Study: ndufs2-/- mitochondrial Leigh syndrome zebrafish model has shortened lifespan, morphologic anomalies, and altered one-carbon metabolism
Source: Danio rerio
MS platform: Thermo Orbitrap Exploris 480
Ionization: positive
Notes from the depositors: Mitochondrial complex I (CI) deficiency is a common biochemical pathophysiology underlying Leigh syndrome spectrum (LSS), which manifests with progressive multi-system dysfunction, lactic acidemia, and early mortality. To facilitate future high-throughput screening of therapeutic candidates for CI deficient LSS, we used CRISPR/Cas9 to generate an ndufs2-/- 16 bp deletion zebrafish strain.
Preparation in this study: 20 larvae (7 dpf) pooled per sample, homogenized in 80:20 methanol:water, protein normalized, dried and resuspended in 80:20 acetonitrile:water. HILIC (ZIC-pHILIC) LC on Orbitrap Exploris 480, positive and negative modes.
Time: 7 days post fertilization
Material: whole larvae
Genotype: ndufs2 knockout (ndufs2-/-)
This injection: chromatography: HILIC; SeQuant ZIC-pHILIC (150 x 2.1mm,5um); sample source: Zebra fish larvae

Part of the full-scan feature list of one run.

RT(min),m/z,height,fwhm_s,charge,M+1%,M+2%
13.09,197.101,7.3e5,22,-,-,-
13.09,962.163,2.1e5,13,-,-,-
13.11,175.122,5.0e5,17,-,-,-
13.11,175.125,1.6e5,19,-,-,-
13.14,175.122,4.3e5,14,-,-,-
13.14,355.087,1.2e5,20,-,-,-
13.16,428.038,4.7e5,16,1,12,-
13.16,962.246,1.6e5,19,-,-,-
13.28,257.934,2.5e5,16,-,-,-
13.31,132.102,1.3e6,42,-,-,-
13.31,230.125,3.0e5,39,-,-,-
13.33,195.123,2.8e5,112,-,-,-
13.33,1134.686,1.1e5,11,-,-,-
13.33,198.001,8.5e4,105,-,-,-
13.35,171.150,1.3e6,37,-,-,-
13.38,130.098,1.2e6,63,1,6,-
13.40,112.087,1.7e5,70,-,-,-
13.45,1134.887,9.5e4,17,-,-,-
13.50,298.995,1.0e5,103,-,-,-
13.52,144.928,2.8e5,92,-,-,-
13.54,204.045,1.9e6,32,-,-,-
13.54,1031.989,9.1e4,7,-,-,-
13.57,160.902,1.9e5,93,-,-,-
13.59,451.121,9.5e4,17,-,-,-
13.62,961.829,1.2e5,19,-,-,-
13.69,124.087,1.0e5,110,-,-,-
13.69,1049.632,1.0e5,19,-,-,-
13.69,189.074,8.3e4,90,-,-,-
13.76,468.856,1.1e5,85,-,-,-
13.78,89.071,9.2e5,40,1,4,-
13.78,151.097,1.6e5,332,-,-,-
13.78,390.878,1.6e5,85,-,-,-
13.78,258.023,1.3e5,112,-,-,-
13.81,961.912,2.1e5,12,-,-,-
13.86,1049.268,1.0e5,19,-,-,-
13.98,132.066,8.2e5,9,-,-,-
13.98,122.082,1.3e5,7,-,-,-
13.98,222.001,1.2e5,103,-,-,-
14.00,128.954,1.8e5,90,-,-,-
14.00,317.990,8.3e4,98,-,-,-
14.02,104.071,7.6e5,37,-,-,-
14.02,136.062,4.5e5,10,-,-,-
14.02,335.016,1.5e5,90,-,-,-
14.07,171.150,1.2e6,40,-,-,-
14.07,116.071,6.5e5,37,-,-,-
14.07,1031.898,9.4e4,12,-,-,-
14.12,212.096,9.9e5,40,-,-,-
14.14,170.129,1.6e6,40,-,-,-
14.14,888.074,1.2e5,33,-,-,-
14.19,90.055,5.8e5,37,-,-,-
14.19,1031.807,1.1e5,9,-,-,-
14.21,240.012,2.1e5,106,-,-,-
14.21,961.996,1.8e5,9,-,-,-
14.24,153.064,2.7e5,69,-,-,-
14.24,118.087,1.0e5,11,-,-,-
14.24,1031.716,8.6e4,7,-,-,-
14.26,179.036,1.2e5,22,-,-,-
14.26,161.051,8.4e4,116,-,-,-
14.29,163.133,2.2e5,285,-,-,-
14.29,221.072,1.4e5,89,-,-,-
14.31,132.102,1.2e6,16,-,-,-
14.31,298.945,1.3e5,88,-,-,-
14.31,409.923,1.0e5,77,-,-,-
14.33,257.039,3.4e5,103,-,-,-
14.33,162.035,3.4e5,105,-,-,-
14.33,353.957,1.4e5,62,-,-,-
14.36,263.083,1.7e5,89,-,-,-
14.38,216.012,9.2e4,108,-,-,-
14.41,150.113,9.3e5,11,-,-,-
14.43,89.071,9.1e5,29,-,-,-
14.43,179.061,5.9e5,110,-,-,-
14.43,393.949,2.2e5,85,-,-,-
14.43,888.151,1.1e5,27,-,-,-
14.45,186.035,8.2e5,118,-,-,-
14.45,374.904,1.9e5,85,-,-,-
14.45,315.972,1.0e5,86,-,-,-
14.45,307.019,1.0e5,76,-,-,-
